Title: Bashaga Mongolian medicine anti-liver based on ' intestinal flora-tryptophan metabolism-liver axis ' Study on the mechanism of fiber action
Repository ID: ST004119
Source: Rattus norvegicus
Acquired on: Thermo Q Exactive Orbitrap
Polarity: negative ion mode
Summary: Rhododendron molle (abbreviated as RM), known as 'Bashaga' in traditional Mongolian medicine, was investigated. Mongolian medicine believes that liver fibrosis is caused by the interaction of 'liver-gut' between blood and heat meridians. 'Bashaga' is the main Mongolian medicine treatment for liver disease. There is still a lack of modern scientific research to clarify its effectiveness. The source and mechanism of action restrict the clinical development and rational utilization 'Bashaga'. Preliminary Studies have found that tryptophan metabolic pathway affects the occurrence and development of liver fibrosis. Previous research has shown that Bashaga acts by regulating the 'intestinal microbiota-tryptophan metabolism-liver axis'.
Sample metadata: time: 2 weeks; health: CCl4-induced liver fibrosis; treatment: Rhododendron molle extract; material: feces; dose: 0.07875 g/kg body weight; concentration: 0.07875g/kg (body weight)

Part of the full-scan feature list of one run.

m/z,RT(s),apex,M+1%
291.0288,79,8.5e4,-
433.8738,79,8.1e4,-
359.8683,79,8.1e4,-
526.8430,79,8.1e4,-
178.9482,79,6.2e4,-
517.8329,79,6.0e4,-
238.9308,79,4.9e4,-
118.9650,79,4.6e4,-
186.9288,79,4.2e4,-
260.9167,79,4.1e4,-
262.9192,79,3.5e4,-
190.9277,81,5.6e5,-
230.0271,81,1.3e5,-
154.0612,81,1.2e5,-
307.1513,81,8.4e4,-
200.9647,81,6.1e4,-
205.9150,81,4.0e4,-
162.9390,83,2.3e5,-
256.9552,83,1.0e5,-
209.1403,83,8.5e4,-
201.9055,83,7.9e4,-
183.9126,85,1.8e5,-
239.9029,85,1.7e5,-
104.0341,85,1.5e5,-
337.1621,85,1.3e5,-
172.9571,85,8.5e4,-
118.0497,87,3.9e5,-
289.1405,87,3.7e5,18
124.0062,87,3.2e5,-
119.9458,87,3.0e5,-
132.0291,87,2.9e5,-
214.0480,87,1.4e5,-
145.0608,87,1.3e5,-
181.8967,87,1.2e5,-
229.8738,87,1.1e5,-
180.8989,87,1.1e5,-
181.9167,87,1.1e5,-
390.1519,87,1.1e5,-
321.0873,87,9.5e4,-
121.9429,87,8.5e4,-
